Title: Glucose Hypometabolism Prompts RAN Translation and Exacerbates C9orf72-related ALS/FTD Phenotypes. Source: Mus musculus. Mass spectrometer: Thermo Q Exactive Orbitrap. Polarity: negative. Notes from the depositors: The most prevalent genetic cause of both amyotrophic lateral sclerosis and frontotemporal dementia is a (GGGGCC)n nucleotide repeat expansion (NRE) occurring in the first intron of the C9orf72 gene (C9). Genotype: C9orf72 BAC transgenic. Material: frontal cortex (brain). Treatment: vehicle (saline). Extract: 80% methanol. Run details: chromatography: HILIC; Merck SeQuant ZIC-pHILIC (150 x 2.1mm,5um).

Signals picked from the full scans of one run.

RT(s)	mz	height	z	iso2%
418	116.928	1.3e5	-	-
418	176.093	1.3e5	-	-
418	639.140	7.5e4	1	-
418	208.028	3.9e4	-	-
418	324.039	2.4e4	-	-
418	457.115	2.1e4	-	-
419	180.033	9.9e4	-	-
419	478.161	3.8e4	-	-
419	215.103	3.5e4	-	-
419	384.152	2.6e4	-	-
419	863.172	2.2e4	-	-
419	219.087	2.0e4	-	-
421	847.198	1.1e5	1	-
421	294.993	8.9e4	-	-
421	114.936	8.4e4	-	-
421	543.139	6.5e4	-	-
421	826.218	5.0e4	-	-
421	203.056	3.2e4	-	-
421	293.997	3.2e4	-	-
421	192.911	2.2e4	-	-
421	352.051	2.0e4	-	-
421	159.102	2.0e4	-	-
422	803.234	1.6e5	1	-
422	305.047	1.4e5	1	-
422	379.056	1.1e5	-	-
422	365.050	7.2e4	-	-
422	573.109	4.5e4	-	-
422	579.117	2.9e4	-	-
422	571.130	2.9e4	-	-
422	425.112	2.8e4	-	-
422	293.069	2.6e4	-	-
422	841.185	2.4e4	-	-
422	92.975	2.4e4	-	-
422	699.156	2.3e4	-	-
422	449.024	2.2e4	-	-
422	289.055	2.1e4	-	-
422	391.021	2.0e4	-	-
422	542.143	2.0e4	-	-
423	268.070	2.6e5	-	-
423	322.077	2.5e5	1	-
